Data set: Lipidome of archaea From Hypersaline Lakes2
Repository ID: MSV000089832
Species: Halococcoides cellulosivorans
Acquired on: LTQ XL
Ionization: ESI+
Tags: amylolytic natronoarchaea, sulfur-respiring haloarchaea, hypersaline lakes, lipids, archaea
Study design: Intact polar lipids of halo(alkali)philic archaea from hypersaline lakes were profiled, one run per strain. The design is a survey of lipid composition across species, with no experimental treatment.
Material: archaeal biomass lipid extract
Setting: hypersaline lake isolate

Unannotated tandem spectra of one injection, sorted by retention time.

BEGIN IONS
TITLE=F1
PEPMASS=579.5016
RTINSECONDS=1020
133.117 35
177.167 32
221.193 19
327.249 100
328.387 14
341.366 27
385.309 45
386.440 11
491.511 19
535.499 17
END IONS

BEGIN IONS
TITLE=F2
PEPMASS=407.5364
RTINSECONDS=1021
360.416 100
405.337 9
END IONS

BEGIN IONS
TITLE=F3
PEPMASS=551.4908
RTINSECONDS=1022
133.112 45
177.200 27
221.236 21
313.274 35
327.284 100
328.326 12
357.269 71
358.364 13
463.402 25
507.509 17
END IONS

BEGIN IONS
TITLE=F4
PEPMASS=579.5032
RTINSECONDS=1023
133.090 35
177.179 26
221.177 20
265.298 12
327.240 100
328.382 12
341.310 31
385.403 45
491.533 17
535.613 12
END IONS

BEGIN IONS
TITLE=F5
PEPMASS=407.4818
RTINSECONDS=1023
360.400 100
361.435 25
405.285 9
END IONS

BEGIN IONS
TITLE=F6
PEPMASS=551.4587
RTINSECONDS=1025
177.172 29
221.138 18
265.273 11
313.308 37
327.264 100
328.351 10
357.253 66
358.345 13
463.452 22
507.471 17
END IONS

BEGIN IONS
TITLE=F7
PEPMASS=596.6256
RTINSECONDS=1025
327.314 4
577.567 28
578.747 16
579.483 100
580.504 35
END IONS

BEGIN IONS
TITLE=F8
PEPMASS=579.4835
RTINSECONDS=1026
133.144 38
221.151 20
297.257 11
309.224 11
327.327 100
328.298 12
341.414 22
385.381 42
491.535 21
535.397 15
END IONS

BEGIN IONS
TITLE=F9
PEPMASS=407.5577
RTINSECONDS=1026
360.403 100
361.375 23
362.465 4
405.317 6
END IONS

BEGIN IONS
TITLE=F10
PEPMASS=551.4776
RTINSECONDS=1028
133.099 42
177.095 31
221.126 21
309.233 14
313.326 40
327.203 100
357.295 66
358.368 13
463.489 24
507.537 15
END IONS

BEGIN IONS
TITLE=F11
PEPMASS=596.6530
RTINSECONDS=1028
577.579 29
579.416 100
580.487 31
END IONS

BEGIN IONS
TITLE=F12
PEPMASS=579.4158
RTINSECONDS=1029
133.099 40
177.099 26
221.223 22
265.213 12
297.322 12
327.239 100
341.323 29
385.251 56
491.551 19
535.547 14
END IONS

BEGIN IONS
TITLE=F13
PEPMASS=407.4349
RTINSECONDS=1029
360.397 100
361.359 25
405.268 3
END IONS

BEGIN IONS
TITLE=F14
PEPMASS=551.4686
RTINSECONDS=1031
133.089 42
177.179 30
221.083 23
265.224 13
313.254 41
327.227 100
357.243 63
358.287 15
463.396 26
507.469 21
END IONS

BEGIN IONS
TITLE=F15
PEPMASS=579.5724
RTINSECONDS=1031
133.127 40
177.178 30
221.175 24
265.275 12
327.288 100
341.245 29
383.392 11
385.263 58
386.363 11
491.478 22
END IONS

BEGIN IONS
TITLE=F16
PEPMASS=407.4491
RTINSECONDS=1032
360.419 100
361.418 26
362.361 3
END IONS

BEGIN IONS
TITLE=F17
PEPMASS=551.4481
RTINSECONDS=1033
133.104 42
177.228 31
221.187 20
309.199 14
313.326 37
327.304 100
357.291 64
358.420 12
463.468 21
507.570 18
END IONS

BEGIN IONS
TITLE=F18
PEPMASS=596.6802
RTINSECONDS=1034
327.389 5
368.427 3
577.472 49
578.675 21
579.567 100
580.586 38
END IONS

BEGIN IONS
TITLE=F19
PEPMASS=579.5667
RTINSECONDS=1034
133.123 32
177.188 27
221.262 19
309.332 13
327.260 100
328.286 13
341.370 26
383.330 17
385.215 47
491.477 15
END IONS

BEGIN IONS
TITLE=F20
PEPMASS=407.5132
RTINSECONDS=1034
360.367 100
361.361 26
362.415 3
END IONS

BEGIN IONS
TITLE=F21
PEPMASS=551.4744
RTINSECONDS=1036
133.117 43
177.204 31
221.142 22
313.256 39
327.256 100
328.270 13
357.256 68
358.207 16
463.377 24
507.407 21
END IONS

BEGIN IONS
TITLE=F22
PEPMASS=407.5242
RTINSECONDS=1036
360.391 100
361.398 23
362.377 5
END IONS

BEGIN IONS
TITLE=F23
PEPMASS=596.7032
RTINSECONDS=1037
327.407 4
577.576 60
578.695 31
579.600 100
580.485 35
END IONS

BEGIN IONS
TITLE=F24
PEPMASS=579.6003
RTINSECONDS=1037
133.067 38
177.183 25
221.224 21
265.266 10
327.290 100
328.251 14
383.231 16
385.288 41
491.451 13
535.507 13
END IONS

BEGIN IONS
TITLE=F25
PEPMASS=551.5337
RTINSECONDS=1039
133.115 40
177.132 30
221.162 21
309.259 13
313.308 38
327.275 100
328.281 12
357.317 67
463.449 27
507.472 17
END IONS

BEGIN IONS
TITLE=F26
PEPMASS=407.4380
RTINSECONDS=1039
360.360 100
361.419 27
END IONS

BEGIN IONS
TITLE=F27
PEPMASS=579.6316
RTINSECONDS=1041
177.207 27
221.180 23
309.368 10
327.332 100
328.345 11
339.343 9
341.350 17
383.363 16
385.291 33
491.577 12
END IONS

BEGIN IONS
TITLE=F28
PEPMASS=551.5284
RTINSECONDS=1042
133.110 44
221.210 25
309.310 15
313.266 42
327.280 100
328.374 15
357.273 70
358.325 15
463.474 23
507.529 24
END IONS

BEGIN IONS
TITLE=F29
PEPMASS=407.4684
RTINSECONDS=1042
360.347 100
END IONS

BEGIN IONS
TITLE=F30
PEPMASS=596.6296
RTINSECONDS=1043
327.276 4
397.421 3
577.469 74
578.530 31
579.564 100
580.654 34
END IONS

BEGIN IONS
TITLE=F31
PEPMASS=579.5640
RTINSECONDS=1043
177.140 25
221.128 16
265.125 11
309.282 12
327.235 100
328.259 15
339.284 12
341.389 16
383.267 22
385.313 29
END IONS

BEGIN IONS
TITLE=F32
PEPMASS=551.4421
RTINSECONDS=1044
133.129 44
177.117 29
221.120 20
309.241 12
313.324 37
327.239 100
328.236 12
357.261 67
463.529 26
507.585 18
END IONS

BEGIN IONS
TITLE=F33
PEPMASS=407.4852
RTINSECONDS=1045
360.409 100
361.436 23
362.446 3
END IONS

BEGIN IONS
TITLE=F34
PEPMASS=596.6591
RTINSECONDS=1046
327.337 5
577.492 91
578.528 34
579.584 100
580.544 33
END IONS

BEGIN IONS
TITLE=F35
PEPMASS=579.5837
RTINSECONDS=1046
133.160 36
177.121 25
221.184 21
265.220 12
327.200 100
328.384 13
339.289 11
383.285 20
384.463 11
385.319 30
END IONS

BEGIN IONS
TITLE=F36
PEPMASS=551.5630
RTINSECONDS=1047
133.067 46
177.182 28
221.192 22
313.293 37
327.247 100
328.259 12
357.336 65
358.377 13
463.562 25
507.547 17
END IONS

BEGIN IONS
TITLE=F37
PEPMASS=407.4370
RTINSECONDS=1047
360.388 100
361.436 23
362.439 3
END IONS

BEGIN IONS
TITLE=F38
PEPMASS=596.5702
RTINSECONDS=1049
327.285 5
368.437 9
397.415 4
577.463 94
578.587 39
579.575 100
580.528 33
END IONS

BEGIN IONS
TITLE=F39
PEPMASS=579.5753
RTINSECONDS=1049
133.087 40
177.066 32
221.059 19
327.227 100
328.276 17
339.259 13
341.268 21
383.231 27
385.288 32
489.465 13
END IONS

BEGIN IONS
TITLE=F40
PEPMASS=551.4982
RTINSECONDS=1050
177.206 28
221.167 19
309.227 13
313.342 35
327.272 100
328.268 13
357.322 65
358.392 13
463.492 23
507.577 15
END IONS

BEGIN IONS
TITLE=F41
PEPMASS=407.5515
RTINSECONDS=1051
360.380 100
361.439 27
362.378 3
END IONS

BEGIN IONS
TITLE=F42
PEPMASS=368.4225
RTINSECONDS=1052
111.105 4
207.255 5
251.309 5
350.333 100
351.334 58
352.341 9
END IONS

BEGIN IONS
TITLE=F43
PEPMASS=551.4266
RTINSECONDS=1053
133.162 42
177.147 30
221.164 21
313.293 38
327.313 100
328.301 11
357.240 69
358.353 17
463.480 23
507.488 17
END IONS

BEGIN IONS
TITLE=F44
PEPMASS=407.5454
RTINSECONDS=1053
360.358 100
361.428 22
END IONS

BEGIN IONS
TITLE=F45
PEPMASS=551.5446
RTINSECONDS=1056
133.087 35
177.217 31
221.241 19
309.264 13
313.322 39
327.307 100
328.339 13
357.303 65
463.453 25
507.498 17
END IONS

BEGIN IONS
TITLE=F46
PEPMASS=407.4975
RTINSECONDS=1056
360.441 100
END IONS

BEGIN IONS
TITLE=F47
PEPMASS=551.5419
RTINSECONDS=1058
133.130 36
177.231 27
221.168 21
313.274 38
327.300 100
328.316 13
357.233 67
358.358 13
463.440 22
507.394 16
END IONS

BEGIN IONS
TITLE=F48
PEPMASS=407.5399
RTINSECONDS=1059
360.417 100
END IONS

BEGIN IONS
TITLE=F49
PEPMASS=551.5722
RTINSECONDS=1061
133.161 37
177.218 26
221.100 20
265.203 13
309.254 13
313.316 36
327.211 100
357.252 62
463.479 24
507.508 17
END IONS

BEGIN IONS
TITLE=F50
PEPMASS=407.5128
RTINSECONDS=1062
360.407 100
361.386 27
362.443 3
END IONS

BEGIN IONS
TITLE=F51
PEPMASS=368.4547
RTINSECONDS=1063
111.087 6
165.150 3
225.210 3
231.177 5
235.265 4
315.340 10
350.392 100
351.360 49
END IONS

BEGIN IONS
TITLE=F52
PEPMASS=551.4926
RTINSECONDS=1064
177.213 31
221.234 21
269.271 13
313.285 36
327.319 100
328.355 13
357.237 72
358.339 13
463.468 23
507.471 15
END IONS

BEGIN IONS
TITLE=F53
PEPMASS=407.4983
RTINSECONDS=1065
360.371 100
361.473 25
END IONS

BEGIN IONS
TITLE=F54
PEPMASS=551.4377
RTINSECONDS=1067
133.128 46
177.146 28
221.144 23
313.310 34
327.307 100
328.320 16
357.303 73
358.366 12
463.492 30
507.588 17
END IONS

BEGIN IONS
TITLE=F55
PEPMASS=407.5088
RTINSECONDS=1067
360.390 100
361.351 26
END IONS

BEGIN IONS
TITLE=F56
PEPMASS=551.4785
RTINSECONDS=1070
133.147 40
177.129 24
221.211 16
265.193 12
309.254 12
313.307 38
327.228 100
357.301 58
463.472 21
507.499 16
END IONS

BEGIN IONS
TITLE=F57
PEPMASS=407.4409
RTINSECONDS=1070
360.410 100
361.391 25
END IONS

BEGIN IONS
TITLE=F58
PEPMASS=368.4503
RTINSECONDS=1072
125.143 9
169.185 3
175.174 4
179.223 5
193.120 4
217.274 5
333.396 47
350.398 100
351.345 69
END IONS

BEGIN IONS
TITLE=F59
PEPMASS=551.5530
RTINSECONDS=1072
133.109 41
177.162 30
221.116 21
309.195 12
313.327 40
327.267 100
357.268 64
358.325 15
463.482 21
507.520 19
END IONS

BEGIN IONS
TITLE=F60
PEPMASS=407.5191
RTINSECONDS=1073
360.408 100
361.364 27
END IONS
